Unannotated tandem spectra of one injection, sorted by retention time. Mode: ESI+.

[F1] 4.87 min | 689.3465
peak_mz 126.023 intensity 326;
peak_mz 146.060 intensity 481;
peak_mz 165.093 intensity 109;
peak_mz 174.057 intensity 253;
peak_mz 184.069 intensity 204;
peak_mz 192.064 intensity 1000;
peak_mz 213.162 intensity 107;
peak_mz 287.156 intensity 121;
peak_mz 462.268 intensity 117;
peak_mz 480.282 intensity 175

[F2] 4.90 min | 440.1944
peak_mz 145.028 intensity 255;
peak_mz 177.054 intensity 1000;
peak_mz 178.060 intensity 121;
peak_mz 215.147 intensity 33;
peak_mz 265.156 intensity 212;
peak_mz 271.173 intensity 43;
peak_mz 287.124 intensity 42;
peak_mz 292.211 intensity 40;
peak_mz 325.105 intensity 104;
peak_mz 351.089 intensity 67

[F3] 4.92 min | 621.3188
peak_mz 124.038 intensity 340;
peak_mz 331.953 intensity 114;
peak_mz 393.971 intensity 157;
peak_mz 413.975 intensity 105;
peak_mz 455.985 intensity 133;
peak_mz 475.996 intensity 203;
peak_mz 477.988 intensity 404;
peak_mz 540.007 intensity 1000;
peak_mz 558.014 intensity 236;
peak_mz 621.315 intensity 115

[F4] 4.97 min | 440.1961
peak_mz 117.033 intensity 52;
peak_mz 145.028 intensity 217;
peak_mz 149.061 intensity 39;
peak_mz 177.054 intensity 1000;
peak_mz 178.059 intensity 128;
peak_mz 265.155 intensity 69;
peak_mz 293.083 intensity 31;
peak_mz 307.097 intensity 29;
peak_mz 325.107 intensity 158;
peak_mz 351.085 intensity 63

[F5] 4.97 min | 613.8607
peak_mz 165.090 intensity 116;
peak_mz 177.054 intensity 1000;
peak_mz 178.055 intensity 110;
peak_mz 217.082 intensity 61;
peak_mz 232.150 intensity 64;
peak_mz 245.077 intensity 126;
peak_mz 316.115 intensity 93;
peak_mz 369.158 intensity 72;
peak_mz 439.187 intensity 164;
peak_mz 440.178 intensity 80

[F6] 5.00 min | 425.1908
peak_mz 116.075 intensity 116;
peak_mz 145.030 intensity 236;
peak_mz 147.044 intensity 535;
peak_mz 177.056 intensity 1000;
peak_mz 179.063 intensity 91;
peak_mz 210.143 intensity 91;
peak_mz 308.074 intensity 91;
peak_mz 309.071 intensity 98;
peak_mz 351.087 intensity 101;
peak_mz 423.228 intensity 101

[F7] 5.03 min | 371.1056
peak_mz 123.026 intensity 23;
peak_mz 150.131 intensity 23;
peak_mz 182.061 intensity 190;
peak_mz 183.062 intensity 39;
peak_mz 194.062 intensity 54;
peak_mz 198.151 intensity 27;
peak_mz 200.203 intensity 32;
peak_mz 228.048 intensity 1000;
peak_mz 229.050 intensity 147;
peak_mz 230.048 intensity 24

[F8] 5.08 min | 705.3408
peak_mz 126.022 intensity 170;
peak_mz 162.054 intensity 136;
peak_mz 190.049 intensity 186;
peak_mz 208.061 intensity 375;
peak_mz 227.141 intensity 146;
peak_mz 319.241 intensity 128;
peak_mz 337.252 intensity 572;
peak_mz 338.256 intensity 144;
peak_mz 462.267 intensity 1000;
peak_mz 463.270 intensity 331

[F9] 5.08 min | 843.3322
peak_mz 145.028 intensity 104;
peak_mz 177.053 intensity 1000;
peak_mz 178.057 intensity 200;
peak_mz 181.052 intensity 76;
peak_mz 213.055 intensity 87;
peak_mz 247.119 intensity 82;
peak_mz 335.092 intensity 197;
peak_mz 353.095 intensity 212;
peak_mz 367.117 intensity 377;
peak_mz 440.189 intensity 74

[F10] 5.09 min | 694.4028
peak_mz 120.083 intensity 104;
peak_mz 130.065 intensity 106;
peak_mz 177.053 intensity 104;
peak_mz 187.111 intensity 100;
peak_mz 187.141 intensity 90;
peak_mz 208.059 intensity 94;
peak_mz 215.140 intensity 1000;
peak_mz 216.147 intensity 224;
peak_mz 302.171 intensity 431;
peak_mz 463.267 intensity 92

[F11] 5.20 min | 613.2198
peak_mz 145.024 intensity 245;
peak_mz 148.075 intensity 70;
peak_mz 165.092 intensity 74;
peak_mz 177.055 intensity 1000;
peak_mz 178.059 intensity 113;
peak_mz 246.112 intensity 76;
peak_mz 416.313 intensity 79;
peak_mz 437.172 intensity 272;
peak_mz 438.174 intensity 81;
peak_mz 610.398 intensity 80

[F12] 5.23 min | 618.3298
peak_mz 120.081 intensity 245;
peak_mz 200.145 intensity 283;
peak_mz 215.117 intensity 567;
peak_mz 263.137 intensity 371;
peak_mz 284.182 intensity 262;
peak_mz 328.204 intensity 956;
peak_mz 356.194 intensity 453;
peak_mz 455.980 intensity 251;
peak_mz 477.996 intensity 374;
peak_mz 540.006 intensity 1000

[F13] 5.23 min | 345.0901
peak_mz 131.083 intensity 55;
peak_mz 133.096 intensity 46;
peak_mz 165.090 intensity 60;
peak_mz 182.059 intensity 182;
peak_mz 183.068 intensity 60;
peak_mz 195.070 intensity 82;
peak_mz 201.060 intensity 72;
peak_mz 228.048 intensity 1000;
peak_mz 229.050 intensity 306;
peak_mz 230.040 intensity 57

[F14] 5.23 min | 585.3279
peak_mz 86.098 intensity 47;
peak_mz 116.070 intensity 91;
peak_mz 216.102 intensity 1000;
peak_mz 217.107 intensity 104;
peak_mz 284.164 intensity 97;
peak_mz 285.166 intensity 36;
peak_mz 329.186 intensity 248;
peak_mz 330.188 intensity 88;
peak_mz 357.188 intensity 90;
peak_mz 558.013 intensity 39

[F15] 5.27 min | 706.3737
peak_mz 126.021 intensity 61;
peak_mz 192.065 intensity 244;
peak_mz 229.153 intensity 63;
peak_mz 319.242 intensity 67;
peak_mz 337.252 intensity 250;
peak_mz 338.248 intensity 78;
peak_mz 379.298 intensity 63;
peak_mz 380.302 intensity 61;
peak_mz 462.266 intensity 1000;
peak_mz 463.267 intensity 298

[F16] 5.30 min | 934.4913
peak_mz 263.138 intensity 897;
peak_mz 361.281 intensity 377;
peak_mz 379.295 intensity 1000;
peak_mz 380.298 intensity 374;
peak_mz 401.277 intensity 188;
peak_mz 416.219 intensity 344;
peak_mz 531.282 intensity 346;
peak_mz 557.303 intensity 399;
peak_mz 704.368 intensity 164;
peak_mz 819.414 intensity 230

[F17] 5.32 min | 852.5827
peak_mz 290.209 intensity 24;
peak_mz 344.257 intensity 30;
peak_mz 359.231 intensity 47;
peak_mz 361.284 intensity 614;
peak_mz 362.287 intensity 121;
peak_mz 365.315 intensity 57;
peak_mz 379.219 intensity 23;
peak_mz 379.295 intensity 1000;
peak_mz 380.297 intensity 248;
peak_mz 381.307 intensity 38

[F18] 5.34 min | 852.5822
peak_mz 229.155 intensity 74;
peak_mz 246.149 intensity 29;
peak_mz 344.250 intensity 37;
peak_mz 359.232 intensity 39;
peak_mz 361.284 intensity 728;
peak_mz 362.287 intensity 147;
peak_mz 365.318 intensity 68;
peak_mz 379.295 intensity 1000;
peak_mz 380.298 intensity 218;
peak_mz 381.298 intensity 33

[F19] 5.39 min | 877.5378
peak_mz 167.072 intensity 60;
peak_mz 177.052 intensity 83;
peak_mz 216.166 intensity 57;
peak_mz 361.250 intensity 73;
peak_mz 361.292 intensity 264;
peak_mz 362.289 intensity 114;
peak_mz 365.319 intensity 99;
peak_mz 379.295 intensity 1000;
peak_mz 380.291 intensity 234;
peak_mz 381.305 intensity 57

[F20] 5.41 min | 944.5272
peak_mz 141.020 intensity 225;
peak_mz 147.064 intensity 149;
peak_mz 159.030 intensity 127;
peak_mz 217.195 intensity 131;
peak_mz 405.347 intensity 149;
peak_mz 423.363 intensity 1000;
peak_mz 424.364 intensity 302;
peak_mz 441.373 intensity 985;
peak_mz 442.375 intensity 338;
peak_mz 599.393 intensity 150

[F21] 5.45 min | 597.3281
peak_mz 197.084 intensity 87;
peak_mz 210.092 intensity 548;
peak_mz 211.094 intensity 85;
peak_mz 228.096 intensity 88;
peak_mz 229.157 intensity 115;
peak_mz 238.085 intensity 1000;
peak_mz 239.087 intensity 131;
peak_mz 256.097 intensity 207;
peak_mz 323.175 intensity 299;
peak_mz 351.177 intensity 163

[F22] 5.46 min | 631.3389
peak_mz 135.118 intensity 70;
peak_mz 147.120 intensity 81;
peak_mz 187.152 intensity 77;
peak_mz 199.019 intensity 162;
peak_mz 233.081 intensity 113;
peak_mz 455.311 intensity 1000;
peak_mz 456.306 intensity 154;
peak_mz 473.315 intensity 90;
peak_mz 629.276 intensity 67;
peak_mz 629.374 intensity 144

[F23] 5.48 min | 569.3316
peak_mz 116.073 intensity 36;
peak_mz 120.084 intensity 39;
peak_mz 200.106 intensity 1000;
peak_mz 201.111 intensity 213;
peak_mz 228.102 intensity 81;
peak_mz 229.155 intensity 56;
peak_mz 268.172 intensity 54;
peak_mz 313.189 intensity 331;
peak_mz 314.196 intensity 64;
peak_mz 341.184 intensity 63

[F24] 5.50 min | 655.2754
peak_mz 135.117 intensity 96;
peak_mz 147.042 intensity 92;
peak_mz 165.092 intensity 123;
peak_mz 175.112 intensity 86;
peak_mz 177.057 intensity 87;
peak_mz 271.207 intensity 65;
peak_mz 311.170 intensity 53;
peak_mz 425.296 intensity 68;
peak_mz 653.370 intensity 82;
peak_mz 655.275 intensity 1000

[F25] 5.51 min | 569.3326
peak_mz 173.133 intensity 80;
peak_mz 191.107 intensity 89;
peak_mz 200.108 intensity 1000;
peak_mz 201.106 intensity 126;
peak_mz 228.102 intensity 78;
peak_mz 229.158 intensity 63;
peak_mz 268.166 intensity 112;
peak_mz 293.211 intensity 64;
peak_mz 313.192 intensity 406;
peak_mz 341.183 intensity 153

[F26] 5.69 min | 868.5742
peak_mz 363.299 intensity 586;
peak_mz 364.295 intensity 130;
peak_mz 365.302 intensity 66;
peak_mz 367.329 intensity 90;
peak_mz 379.297 intensity 56;
peak_mz 381.310 intensity 1000;
peak_mz 382.313 intensity 247;
peak_mz 383.325 intensity 65;
peak_mz 385.339 intensity 66;
peak_mz 510.260 intensity 74

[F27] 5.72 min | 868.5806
peak_mz 139.107 intensity 80;
peak_mz 263.140 intensity 80;
peak_mz 304.253 intensity 80;
peak_mz 363.298 intensity 528;
peak_mz 365.850 intensity 78;
peak_mz 367.329 intensity 104;
peak_mz 381.308 intensity 1000;
peak_mz 382.319 intensity 150;
peak_mz 384.274 intensity 100;
peak_mz 510.265 intensity 195

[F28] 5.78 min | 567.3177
peak_mz 116.069 intensity 53;
peak_mz 151.076 intensity 184;
peak_mz 191.108 intensity 59;
peak_mz 198.091 intensity 590;
peak_mz 199.094 intensity 79;
peak_mz 226.087 intensity 1000;
peak_mz 227.089 intensity 199;
peak_mz 229.155 intensity 41;
peak_mz 311.172 intensity 50;
peak_mz 339.170 intensity 101

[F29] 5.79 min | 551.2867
peak_mz 151.076 intensity 1000;
peak_mz 152.079 intensity 134;
peak_mz 175.078 intensity 282;
peak_mz 177.091 intensity 135;
peak_mz 191.106 intensity 265;
peak_mz 193.161 intensity 97;
peak_mz 205.124 intensity 103;
peak_mz 216.078 intensity 82;
peak_mz 217.086 intensity 262;
peak_mz 440.253 intensity 81

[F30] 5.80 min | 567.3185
peak_mz 86.095 intensity 59;
peak_mz 151.075 intensity 165;
peak_mz 170.095 intensity 42;
peak_mz 192.103 intensity 45;
peak_mz 198.091 intensity 748;
peak_mz 199.093 intensity 122;
peak_mz 226.086 intensity 1000;
peak_mz 227.090 intensity 154;
peak_mz 229.151 intensity 48;
peak_mz 339.170 intensity 105

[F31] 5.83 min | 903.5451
peak_mz 177.054 intensity 47;
peak_mz 183.149 intensity 61;
peak_mz 211.147 intensity 51;
peak_mz 217.139 intensity 63;
peak_mz 417.334 intensity 58;
peak_mz 453.272 intensity 46;
peak_mz 589.299 intensity 1000;
peak_mz 590.301 intensity 424;
peak_mz 591.307 intensity 106;
peak_mz 779.465 intensity 50

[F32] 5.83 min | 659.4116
peak_mz 116.070 intensity 68;
peak_mz 175.147 intensity 51;
peak_mz 205.076 intensity 70;
peak_mz 229.161 intensity 48;
peak_mz 463.331 intensity 54;
peak_mz 481.327 intensity 49;
peak_mz 485.320 intensity 65;
peak_mz 641.422 intensity 47;
peak_mz 657.375 intensity 61;
peak_mz 659.413 intensity 1000

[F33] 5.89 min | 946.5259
peak_mz 229.152 intensity 550;
peak_mz 263.138 intensity 1000;
peak_mz 315.171 intensity 628;
peak_mz 428.253 intensity 494;
peak_mz 462.237 intensity 951;
peak_mz 525.304 intensity 467;
peak_mz 569.333 intensity 532;
peak_mz 577.299 intensity 929;
peak_mz 716.397 intensity 680;
peak_mz 831.464 intensity 480

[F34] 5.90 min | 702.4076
peak_mz 227.181 intensity 37;
peak_mz 229.152 intensity 88;
peak_mz 287.177 intensity 111;
peak_mz 333.181 intensity 1000;
peak_mz 334.184 intensity 195;
peak_mz 402.235 intensity 32;
peak_mz 446.263 intensity 70;
peak_mz 474.262 intensity 124;
peak_mz 475.266 intensity 41;
peak_mz 587.344 intensity 57

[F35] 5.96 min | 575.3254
peak_mz 158.096 intensity 172;
peak_mz 172.115 intensity 96;
peak_mz 206.097 intensity 83;
peak_mz 229.157 intensity 95;
peak_mz 271.180 intensity 1000;
peak_mz 272.184 intensity 186;
peak_mz 299.176 intensity 265;
peak_mz 319.182 intensity 323;
peak_mz 320.189 intensity 87;
peak_mz 399.248 intensity 222

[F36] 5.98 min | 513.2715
peak_mz 123.043 intensity 1000;
peak_mz 137.060 intensity 152;
peak_mz 141.019 intensity 96;
peak_mz 147.045 intensity 311;
peak_mz 277.216 intensity 159;
peak_mz 305.212 intensity 397;
peak_mz 306.216 intensity 135;
peak_mz 319.265 intensity 115;
peak_mz 329.207 intensity 172;
peak_mz 340.265 intensity 88

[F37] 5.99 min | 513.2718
peak_mz 123.044 intensity 1000;
peak_mz 147.045 intensity 235;
peak_mz 163.077 intensity 82;
peak_mz 171.090 intensity 63;
peak_mz 190.060 intensity 60;
peak_mz 229.045 intensity 65;
peak_mz 277.215 intensity 173;
peak_mz 305.208 intensity 413;
peak_mz 306.215 intensity 96;
peak_mz 329.211 intensity 67

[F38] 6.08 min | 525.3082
peak_mz 116.071 intensity 26;
peak_mz 184.076 intensity 1000;
peak_mz 185.079 intensity 118;
peak_mz 199.180 intensity 26;
peak_mz 212.110 intensity 24;
peak_mz 229.154 intensity 54;
peak_mz 235.095 intensity 37;
peak_mz 269.164 intensity 353;
peak_mz 270.166 intensity 50;
peak_mz 297.162 intensity 59

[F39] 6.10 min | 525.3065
peak_mz 86.095 intensity 35;
peak_mz 116.072 intensity 46;
peak_mz 184.076 intensity 1000;
peak_mz 185.078 intensity 190;
peak_mz 208.132 intensity 34;
peak_mz 213.166 intensity 29;
peak_mz 269.164 intensity 413;
peak_mz 270.166 intensity 30;
peak_mz 291.157 intensity 36;
peak_mz 297.160 intensity 54

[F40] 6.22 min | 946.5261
peak_mz 263.138 intensity 1000;
peak_mz 315.169 intensity 513;
peak_mz 412.223 intensity 488;
peak_mz 462.239 intensity 859;
peak_mz 525.308 intensity 616;
peak_mz 569.333 intensity 960;
peak_mz 577.302 intensity 975;
peak_mz 716.402 intensity 874;
peak_mz 717.407 intensity 461;
peak_mz 831.462 intensity 820

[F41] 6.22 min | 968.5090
peak_mz 133.058 intensity 63;
peak_mz 370.294 intensity 36;
peak_mz 400.282 intensity 24;
peak_mz 537.270 intensity 22;
peak_mz 549.268 intensity 48;
peak_mz 550.268 intensity 22;
peak_mz 619.365 intensity 23;
peak_mz 872.445 intensity 23;
peak_mz 924.482 intensity 64;
peak_mz 968.508 intensity 1000

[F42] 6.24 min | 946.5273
peak_mz 229.155 intensity 574;
peak_mz 263.139 intensity 1000;
peak_mz 315.170 intensity 610;
peak_mz 412.222 intensity 635;
peak_mz 462.240 intensity 841;
peak_mz 525.308 intensity 608;
peak_mz 569.332 intensity 902;
peak_mz 577.300 intensity 986;
peak_mz 716.400 intensity 781;
peak_mz 831.464 intensity 676

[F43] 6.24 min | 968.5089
peak_mz 133.062 intensity 30;
peak_mz 313.277 intensity 43;
peak_mz 394.259 intensity 24;
peak_mz 494.324 intensity 35;
peak_mz 579.333 intensity 23;
peak_mz 595.271 intensity 47;
peak_mz 596.272 intensity 22;
peak_mz 924.482 intensity 28;
peak_mz 966.498 intensity 21;
peak_mz 968.512 intensity 1000

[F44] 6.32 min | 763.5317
peak_mz 135.116 intensity 63;
peak_mz 177.054 intensity 75;
peak_mz 184.076 intensity 95;
peak_mz 225.125 intensity 60;
peak_mz 263.139 intensity 74;
peak_mz 268.173 intensity 66;
peak_mz 391.245 intensity 534;
peak_mz 392.245 intensity 118;
peak_mz 393.262 intensity 1000;
peak_mz 394.266 intensity 228

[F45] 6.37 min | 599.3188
peak_mz 98.981 intensity 87;
peak_mz 109.102 intensity 129;
peak_mz 123.043 intensity 98;
peak_mz 135.119 intensity 107;
peak_mz 149.060 intensity 75;
peak_mz 155.011 intensity 293;
peak_mz 265.251 intensity 79;
peak_mz 339.286 intensity 1000;
peak_mz 340.295 intensity 284;
peak_mz 367.204 intensity 87

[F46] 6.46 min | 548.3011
peak_mz 104.108 intensity 442;
peak_mz 105.111 intensity 144;
peak_mz 184.073 intensity 1000;
peak_mz 185.078 intensity 138;
peak_mz 282.012 intensity 89;
peak_mz 300.016 intensity 131;
peak_mz 502.353 intensity 113;
peak_mz 520.342 intensity 502;
peak_mz 545.344 intensity 155;
peak_mz 546.346 intensity 98

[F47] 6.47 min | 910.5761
peak_mz 104.108 intensity 288;
peak_mz 184.075 intensity 44;
peak_mz 244.129 intensity 38;
peak_mz 483.252 intensity 268;
peak_mz 484.230 intensity 37;
peak_mz 484.255 intensity 52;
peak_mz 520.338 intensity 156;
peak_mz 521.338 intensity 64;
peak_mz 542.323 intensity 1000;
peak_mz 543.330 intensity 345

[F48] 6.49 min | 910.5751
peak_mz 104.106 intensity 216;
peak_mz 197.132 intensity 42;
peak_mz 229.166 intensity 69;
peak_mz 253.202 intensity 41;
peak_mz 483.247 intensity 292;
peak_mz 484.261 intensity 50;
peak_mz 520.342 intensity 178;
peak_mz 542.321 intensity 1000;
peak_mz 543.314 intensity 191;
peak_mz 544.322 intensity 42

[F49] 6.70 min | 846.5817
peak_mz 86.097 intensity 33;
peak_mz 104.108 intensity 236;
peak_mz 136.074 intensity 26;
peak_mz 184.073 intensity 35;
peak_mz 205.126 intensity 22;
peak_mz 459.246 intensity 344;
peak_mz 460.253 intensity 56;
peak_mz 518.322 intensity 1000;
peak_mz 519.325 intensity 232;
peak_mz 520.327 intensity 51

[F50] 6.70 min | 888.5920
peak_mz 104.107 intensity 260;
peak_mz 392.283 intensity 21;
peak_mz 394.302 intensity 22;
peak_mz 459.244 intensity 248;
peak_mz 460.254 intensity 47;
peak_mz 496.344 intensity 41;
peak_mz 497.336 intensity 22;
peak_mz 518.321 intensity 1000;
peak_mz 519.326 intensity 275;
peak_mz 520.321 intensity 40

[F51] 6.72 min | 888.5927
peak_mz 104.107 intensity 220;
peak_mz 187.110 intensity 50;
peak_mz 244.128 intensity 62;
peak_mz 459.250 intensity 202;
peak_mz 460.255 intensity 72;
peak_mz 496.331 intensity 47;
peak_mz 497.358 intensity 48;
peak_mz 518.320 intensity 1000;
peak_mz 519.322 intensity 327;
peak_mz 520.331 intensity 59

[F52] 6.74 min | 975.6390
peak_mz 104.109 intensity 122;
peak_mz 184.072 intensity 165;
peak_mz 220.079 intensity 33;
peak_mz 393.263 intensity 154;
peak_mz 394.270 intensity 40;
peak_mz 409.303 intensity 33;
peak_mz 409.332 intensity 42;
peak_mz 496.341 intensity 1000;
peak_mz 497.343 intensity 314;
peak_mz 498.342 intensity 108

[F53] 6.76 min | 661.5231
peak_mz 95.087 intensity 130;
peak_mz 173.132 intensity 46;
peak_mz 223.166 intensity 66;
peak_mz 243.208 intensity 109;
peak_mz 261.221 intensity 170;
peak_mz 279.231 intensity 1000;
peak_mz 280.236 intensity 181;
peak_mz 297.241 intensity 252;
peak_mz 298.248 intensity 59;
peak_mz 485.363 intensity 71

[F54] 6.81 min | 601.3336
peak_mz 111.116 intensity 123;
peak_mz 155.009 intensity 238;
peak_mz 167.073 intensity 331;
peak_mz 199.020 intensity 408;
peak_mz 217.034 intensity 160;
peak_mz 341.307 intensity 1000;
peak_mz 342.308 intensity 232;
peak_mz 423.323 intensity 164;
peak_mz 425.267 intensity 128;
peak_mz 599.350 intensity 138

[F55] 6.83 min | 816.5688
peak_mz 104.107 intensity 195;
peak_mz 485.264 intensity 286;
peak_mz 486.264 intensity 66;
peak_mz 487.264 intensity 21;
peak_mz 544.334 intensity 1000;
peak_mz 545.341 intensity 248;
peak_mz 546.352 intensity 39

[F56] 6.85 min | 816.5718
peak_mz 104.107 intensity 361;
peak_mz 184.073 intensity 21;
peak_mz 485.263 intensity 383;
peak_mz 486.272 intensity 71;
peak_mz 519.329 intensity 21;
peak_mz 522.362 intensity 23;
peak_mz 544.337 intensity 1000;
peak_mz 545.273 intensity 22;
peak_mz 545.341 intensity 369;
peak_mz 546.334 intensity 87

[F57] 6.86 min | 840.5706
peak_mz 104.107 intensity 232;
peak_mz 184.073 intensity 24;
peak_mz 485.263 intensity 285;
peak_mz 486.271 intensity 117;
peak_mz 522.361 intensity 62;
peak_mz 523.357 intensity 20;
peak_mz 544.338 intensity 1000;
peak_mz 545.337 intensity 268;
peak_mz 546.353 intensity 46;
peak_mz 547.337 intensity 24

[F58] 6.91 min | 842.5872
peak_mz 104.106 intensity 329;
peak_mz 181.053 intensity 104;
peak_mz 184.077 intensity 77;
peak_mz 455.268 intensity 50;
peak_mz 485.256 intensity 265;
peak_mz 486.269 intensity 163;
peak_mz 544.226 intensity 53;
peak_mz 544.335 intensity 1000;
peak_mz 545.337 intensity 280;
peak_mz 546.336 intensity 54

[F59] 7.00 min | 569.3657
peak_mz 123.045 intensity 1000;
peak_mz 137.059 intensity 108;
peak_mz 141.018 intensity 165;
peak_mz 147.044 intensity 162;
peak_mz 151.075 intensity 103;
peak_mz 165.091 intensity 114;
peak_mz 166.094 intensity 115;
peak_mz 219.065 intensity 107;
peak_mz 375.325 intensity 439;
peak_mz 441.321 intensity 126

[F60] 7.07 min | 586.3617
peak_mz 123.044 intensity 824;
peak_mz 147.045 intensity 189;
peak_mz 317.209 intensity 248;
peak_mz 361.178 intensity 100;
peak_mz 361.275 intensity 1000;
peak_mz 362.272 intensity 141;
peak_mz 375.322 intensity 499;
peak_mz 393.303 intensity 113;
peak_mz 393.337 intensity 222;
peak_mz 394.329 intensity 114

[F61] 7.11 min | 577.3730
peak_mz 137.060 intensity 978;
peak_mz 161.060 intensity 327;
peak_mz 163.074 intensity 161;
peak_mz 177.092 intensity 1000;
peak_mz 178.095 intensity 150;
peak_mz 191.106 intensity 470;
peak_mz 203.073 intensity 525;
peak_mz 233.081 intensity 231;
peak_mz 277.066 intensity 230;
peak_mz 279.087 intensity 225

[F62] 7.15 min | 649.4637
peak_mz 117.105 intensity 74;
peak_mz 173.120 intensity 81;
peak_mz 189.144 intensity 93;
peak_mz 275.088 intensity 75;
peak_mz 335.223 intensity 78;
peak_mz 353.223 intensity 76;
peak_mz 471.353 intensity 87;
peak_mz 472.351 intensity 104;
peak_mz 647.399 intensity 107;
peak_mz 649.464 intensity 1000

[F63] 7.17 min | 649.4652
peak_mz 86.095 intensity 65;
peak_mz 184.073 intensity 76;
peak_mz 241.035 intensity 75;
peak_mz 335.217 intensity 80;
peak_mz 337.237 intensity 77;
peak_mz 470.326 intensity 163;
peak_mz 471.331 intensity 92;
peak_mz 520.344 intensity 77;
peak_mz 647.456 intensity 91;
peak_mz 649.462 intensity 1000

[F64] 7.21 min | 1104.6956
peak_mz 216.063 intensity 26;
peak_mz 310.310 intensity 41;
peak_mz 341.302 intensity 177;
peak_mz 342.308 intensity 63;
peak_mz 464.315 intensity 144;
peak_mz 465.315 intensity 57;
peak_mz 482.232 intensity 29;
peak_mz 482.324 intensity 1000;
peak_mz 483.323 intensity 203;
peak_mz 497.343 intensity 27

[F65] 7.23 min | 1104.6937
peak_mz 216.066 intensity 49;
peak_mz 225.088 intensity 37;
peak_mz 341.306 intensity 363;
peak_mz 342.309 intensity 86;
peak_mz 464.314 intensity 151;
peak_mz 465.318 intensity 133;
peak_mz 482.325 intensity 1000;
peak_mz 483.330 intensity 358;
peak_mz 484.337 intensity 44;
peak_mz 504.303 intensity 74

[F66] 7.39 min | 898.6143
peak_mz 104.108 intensity 244;
peak_mz 229.118 intensity 37;
peak_mz 465.279 intensity 37;
peak_mz 469.352 intensity 34;
peak_mz 487.188 intensity 37;
peak_mz 487.275 intensity 239;
peak_mz 488.286 intensity 35;
peak_mz 546.350 intensity 1000;
peak_mz 547.354 intensity 358;
peak_mz 548.361 intensity 60

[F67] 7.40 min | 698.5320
peak_mz 201.125 intensity 45;
peak_mz 306.278 intensity 75;
peak_mz 346.272 intensity 1000;
peak_mz 347.225 intensity 227;
peak_mz 347.274 intensity 268;
peak_mz 348.220 intensity 83;
peak_mz 348.280 intensity 53;
peak_mz 349.239 intensity 41;
peak_mz 375.249 intensity 291;
peak_mz 376.263 intensity 39

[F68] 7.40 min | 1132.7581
peak_mz 104.108 intensity 71;
peak_mz 133.063 intensity 46;
peak_mz 184.073 intensity 109;
peak_mz 506.357 intensity 53;
peak_mz 524.316 intensity 74;
peak_mz 524.368 intensity 1000;
peak_mz 525.372 intensity 448;
peak_mz 526.379 intensity 170;
peak_mz 546.339 intensity 173;
peak_mz 547.359 intensity 56

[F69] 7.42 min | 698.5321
peak_mz 171.118 intensity 96;
peak_mz 204.105 intensity 96;
peak_mz 275.179 intensity 136;
peak_mz 306.278 intensity 265;
peak_mz 346.273 intensity 1000;
peak_mz 347.216 intensity 195;
peak_mz 347.272 intensity 180;
peak_mz 375.251 intensity 360;
peak_mz 554.428 intensity 269;
peak_mz 695.499 intensity 92

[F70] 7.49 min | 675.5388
peak_mz 109.101 intensity 106;
peak_mz 123.113 intensity 92;
peak_mz 135.114 intensity 68;
peak_mz 155.109 intensity 127;
peak_mz 187.149 intensity 80;
peak_mz 261.219 intensity 145;
peak_mz 279.232 intensity 1000;
peak_mz 280.240 intensity 163;
peak_mz 297.241 intensity 306;
peak_mz 298.245 intensity 80

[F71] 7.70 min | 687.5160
peak_mz 155.092 intensity 63;
peak_mz 213.122 intensity 77;
peak_mz 266.213 intensity 62;
peak_mz 310.176 intensity 64;
peak_mz 332.101 intensity 66;
peak_mz 333.239 intensity 1000;
peak_mz 334.243 intensity 390;
peak_mz 377.228 intensity 103;
peak_mz 377.268 intensity 418;
peak_mz 378.268 intensity 97

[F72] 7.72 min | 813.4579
peak_mz 184.073 intensity 682;
peak_mz 245.227 intensity 107;
peak_mz 263.237 intensity 129;
peak_mz 337.276 intensity 287;
peak_mz 377.268 intensity 1000;
peak_mz 378.265 intensity 128;
peak_mz 387.145 intensity 140;
peak_mz 413.174 intensity 210;
peak_mz 443.195 intensity 110;
peak_mz 459.340 intensity 135

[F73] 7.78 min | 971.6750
peak_mz 199.022 intensity 1000;
peak_mz 200.028 intensity 78;
peak_mz 263.241 intensity 69;
peak_mz 377.268 intensity 476;
peak_mz 378.277 intensity 112;
peak_mz 383.366 intensity 72;
peak_mz 441.341 intensity 99;
peak_mz 617.396 intensity 933;
peak_mz 618.405 intensity 546;
peak_mz 619.386 intensity 126

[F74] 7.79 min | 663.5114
peak_mz 163.145 intensity 43;
peak_mz 188.067 intensity 32;
peak_mz 275.106 intensity 32;
peak_mz 309.243 intensity 145;
peak_mz 310.250 intensity 53;
peak_mz 371.260 intensity 31;
peak_mz 377.265 intensity 1000;
peak_mz 378.268 intensity 181;
peak_mz 660.437 intensity 37;
peak_mz 661.450 intensity 97

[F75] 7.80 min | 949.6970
peak_mz 147.119 intensity 85;
peak_mz 189.164 intensity 58;
peak_mz 245.226 intensity 124;
peak_mz 263.237 intensity 207;
peak_mz 337.279 intensity 104;
peak_mz 355.287 intensity 60;
peak_mz 377.260 intensity 59;
peak_mz 383.367 intensity 1000;
peak_mz 384.369 intensity 276;
peak_mz 401.377 intensity 128

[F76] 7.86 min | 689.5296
peak_mz 331.222 intensity 33;
peak_mz 332.226 intensity 60;
peak_mz 335.169 intensity 27;
peak_mz 335.255 intensity 184;
peak_mz 336.256 intensity 59;
peak_mz 377.265 intensity 1000;
peak_mz 378.270 intensity 272;
peak_mz 379.270 intensity 41

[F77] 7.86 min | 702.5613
peak_mz 184.072 intensity 108;
peak_mz 229.155 intensity 25;
peak_mz 346.271 intensity 28;
peak_mz 347.260 intensity 38;
peak_mz 348.287 intensity 1000;
peak_mz 349.293 intensity 227;
peak_mz 377.264 intensity 458;
peak_mz 378.244 intensity 44;
peak_mz 378.273 intensity 117;
peak_mz 379.279 intensity 26

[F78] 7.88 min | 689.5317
peak_mz 125.157 intensity 21;
peak_mz 331.228 intensity 63;
peak_mz 332.225 intensity 58;
peak_mz 333.199 intensity 21;
peak_mz 335.215 intensity 40;
peak_mz 335.255 intensity 275;
peak_mz 336.261 intensity 56;
peak_mz 377.266 intensity 1000;
peak_mz 378.267 intensity 148;
peak_mz 379.282 intensity 47

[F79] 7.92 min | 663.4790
peak_mz 131.077 intensity 51;
peak_mz 307.229 intensity 58;
peak_mz 331.217 intensity 72;
peak_mz 335.247 intensity 93;
peak_mz 337.234 intensity 75;
peak_mz 348.296 intensity 43;
peak_mz 349.193 intensity 58;
peak_mz 349.234 intensity 171;
peak_mz 661.462 intensity 81;
peak_mz 663.480 intensity 1000

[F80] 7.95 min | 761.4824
peak_mz 184.076 intensity 91;
peak_mz 185.075 intensity 17;
peak_mz 333.203 intensity 18;
peak_mz 618.436 intensity 15;
peak_mz 664.430 intensity 40;
peak_mz 665.436 intensity 27;
peak_mz 717.464 intensity 33;
peak_mz 718.453 intensity 18;
peak_mz 743.491 intensity 18;
peak_mz 761.485 intensity 1000

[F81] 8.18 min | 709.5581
peak_mz 353.208 intensity 22;
peak_mz 353.266 intensity 1000;
peak_mz 354.269 intensity 270;
peak_mz 355.274 intensity 27;
peak_mz 377.268 intensity 20;
peak_mz 379.282 intensity 707;
peak_mz 380.284 intensity 148;
peak_mz 707.493 intensity 28

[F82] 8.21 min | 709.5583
peak_mz 133.087 intensity 54;
peak_mz 184.076 intensity 46;
peak_mz 306.281 intensity 49;
peak_mz 351.237 intensity 37;
peak_mz 353.264 intensity 935;
peak_mz 354.270 intensity 226;
peak_mz 355.284 intensity 38;
peak_mz 379.281 intensity 1000;
peak_mz 380.285 intensity 273;
peak_mz 707.473 intensity 48

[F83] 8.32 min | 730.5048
peak_mz 177.111 intensity 28;
peak_mz 184.072 intensity 50;
peak_mz 265.248 intensity 26;
peak_mz 278.206 intensity 26;
peak_mz 306.280 intensity 764;
peak_mz 307.283 intensity 119;
peak_mz 308.291 intensity 29;
peak_mz 375.250 intensity 34;
peak_mz 377.264 intensity 368;
peak_mz 379.281 intensity 1000

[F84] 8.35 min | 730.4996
peak_mz 124.023 intensity 66;
peak_mz 147.105 intensity 86;
peak_mz 184.071 intensity 135;
peak_mz 279.225 intensity 69;
peak_mz 306.279 intensity 1000;
peak_mz 307.283 intensity 311;
peak_mz 375.239 intensity 87;
peak_mz 377.271 intensity 636;
peak_mz 378.270 intensity 97;
peak_mz 379.281 intensity 565

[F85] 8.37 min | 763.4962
peak_mz 184.071 intensity 177;
peak_mz 185.076 intensity 59;
peak_mz 247.178 intensity 44;
peak_mz 379.282 intensity 144;
peak_mz 395.323 intensity 48;
peak_mz 405.303 intensity 54;
peak_mz 526.312 intensity 44;
peak_mz 666.449 intensity 44;
peak_mz 720.495 intensity 47;
peak_mz 763.506 intensity 1000

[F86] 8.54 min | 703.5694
peak_mz 132.098 intensity 99;
peak_mz 147.100 intensity 68;
peak_mz 155.011 intensity 70;
peak_mz 171.150 intensity 59;
peak_mz 177.053 intensity 104;
peak_mz 184.073 intensity 1000;
peak_mz 185.078 intensity 78;
peak_mz 189.161 intensity 100;
peak_mz 231.162 intensity 66;
peak_mz 265.133 intensity 67

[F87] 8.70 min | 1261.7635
peak_mz 144.059 intensity 26;
peak_mz 186.073 intensity 29;
peak_mz 204.088 intensity 332;
peak_mz 279.229 intensity 24;
peak_mz 366.138 intensity 1000;
peak_mz 367.140 intensity 175;
peak_mz 368.145 intensity 50;
peak_mz 528.202 intensity 26;
peak_mz 572.524 intensity 36;
peak_mz 573.532 intensity 32

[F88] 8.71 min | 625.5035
peak_mz 95.086 intensity 57;
peak_mz 135.118 intensity 63;
peak_mz 261.223 intensity 72;
peak_mz 279.230 intensity 107;
peak_mz 393.971 intensity 75;
peak_mz 475.991 intensity 57;
peak_mz 540.011 intensity 82;
peak_mz 541.015 intensity 57;
peak_mz 622.029 intensity 1000;
peak_mz 623.033 intensity 448

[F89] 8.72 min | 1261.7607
peak_mz 186.080 intensity 31;
peak_mz 204.085 intensity 149;
peak_mz 366.140 intensity 1000;
peak_mz 367.143 intensity 177;
peak_mz 368.147 intensity 26

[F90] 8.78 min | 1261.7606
peak_mz 186.075 intensity 65;
peak_mz 204.087 intensity 275;
peak_mz 205.085 intensity 22;
peak_mz 366.140 intensity 1000;
peak_mz 367.141 intensity 174;
peak_mz 368.141 intensity 21;
peak_mz 572.524 intensity 37;
peak_mz 573.529 intensity 21

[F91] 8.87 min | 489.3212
peak_mz 93.072 intensity 52;
peak_mz 117.034 intensity 79;
peak_mz 135.041 intensity 72;
peak_mz 145.031 intensity 501;
peak_mz 146.031 intensity 51;
peak_mz 161.132 intensity 55;
peak_mz 164.077 intensity 61;
peak_mz 177.055 intensity 1000;
peak_mz 178.056 intensity 105;
peak_mz 244.221 intensity 58

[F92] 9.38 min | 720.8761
peak_mz 117.090 intensity 385;
peak_mz 133.079 intensity 141;
peak_mz 157.125 intensity 319;
peak_mz 175.133 intensity 1000;
peak_mz 176.134 intensity 149;
peak_mz 197.115 intensity 225;
peak_mz 233.174 intensity 625;
peak_mz 291.220 intensity 203;
peak_mz 407.303 intensity 143;
peak_mz 408.306 intensity 143

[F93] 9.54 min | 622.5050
peak_mz 161.136 intensity 182;
peak_mz 285.940 intensity 133;
peak_mz 351.959 intensity 163;
peak_mz 393.976 intensity 144;
peak_mz 413.972 intensity 144;
peak_mz 455.985 intensity 345;
peak_mz 475.999 intensity 232;
peak_mz 477.991 intensity 549;
peak_mz 540.003 intensity 1000;
peak_mz 558.017 intensity 258

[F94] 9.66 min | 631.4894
peak_mz 263.219 intensity 35;
peak_mz 293.250 intensity 40;
peak_mz 321.238 intensity 503;
peak_mz 322.245 intensity 155;
peak_mz 332.238 intensity 37;
peak_mz 333.242 intensity 1000;
peak_mz 334.244 intensity 194;
peak_mz 335.236 intensity 40;
peak_mz 429.003 intensity 39;
peak_mz 631.487 intensity 253

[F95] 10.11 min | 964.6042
peak_mz 157.124 intensity 83;
peak_mz 219.172 intensity 91;
peak_mz 231.158 intensity 83;
peak_mz 264.231 intensity 93;
peak_mz 293.205 intensity 81;
peak_mz 336.259 intensity 80;
peak_mz 337.277 intensity 189;
peak_mz 339.283 intensity 114;
peak_mz 601.507 intensity 90;
peak_mz 964.601 intensity 1000

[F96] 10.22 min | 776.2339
peak_mz 223.063 intensity 486;
peak_mz 281.055 intensity 196;
peak_mz 285.010 intensity 234;
peak_mz 299.058 intensity 447;
peak_mz 355.072 intensity 1000;
peak_mz 356.073 intensity 384;
peak_mz 359.026 intensity 614;
peak_mz 360.027 intensity 258;
peak_mz 371.101 intensity 429;
peak_mz 430.091 intensity 221

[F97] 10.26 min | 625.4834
peak_mz 274.934 intensity 76;
peak_mz 299.301 intensity 88;
peak_mz 352.940 intensity 57;
peak_mz 394.974 intensity 62;
peak_mz 415.976 intensity 103;
peak_mz 477.978 intensity 70;
peak_mz 540.011 intensity 213;
peak_mz 622.031 intensity 1000;
peak_mz 623.028 intensity 394;
peak_mz 625.480 intensity 62

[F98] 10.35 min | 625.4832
peak_mz 137.131 intensity 62;
peak_mz 170.975 intensity 55;
peak_mz 332.231 intensity 96;
peak_mz 393.965 intensity 100;
peak_mz 413.967 intensity 65;
peak_mz 478.969 intensity 68;
peak_mz 540.006 intensity 145;
peak_mz 622.030 intensity 1000;
peak_mz 623.035 intensity 502;
peak_mz 625.477 intensity 127

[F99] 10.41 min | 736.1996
peak_mz 99.080 intensity 233;
peak_mz 115.076 intensity 276;
peak_mz 117.092 intensity 722;
peak_mz 157.122 intensity 654;
peak_mz 159.139 intensity 218;
peak_mz 175.132 intensity 778;
peak_mz 233.174 intensity 1000;
peak_mz 291.214 intensity 228;
peak_mz 389.249 intensity 258;
peak_mz 407.298 intensity 288

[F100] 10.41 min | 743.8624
peak_mz 117.091 intensity 893;
peak_mz 157.122 intensity 312;
peak_mz 175.133 intensity 782;
peak_mz 186.122 intensity 473;
peak_mz 215.161 intensity 386;
peak_mz 233.173 intensity 1000;
peak_mz 291.217 intensity 305;
peak_mz 389.248 intensity 345;
peak_mz 621.416 intensity 258;
peak_mz 679.446 intensity 255

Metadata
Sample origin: Mus musculus
Acquired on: maXis
Preparation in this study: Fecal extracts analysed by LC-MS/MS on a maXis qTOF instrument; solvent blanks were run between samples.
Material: feces
Method: maXis qTOF, LC-MS/MS
Time: 48 hours
Treatment: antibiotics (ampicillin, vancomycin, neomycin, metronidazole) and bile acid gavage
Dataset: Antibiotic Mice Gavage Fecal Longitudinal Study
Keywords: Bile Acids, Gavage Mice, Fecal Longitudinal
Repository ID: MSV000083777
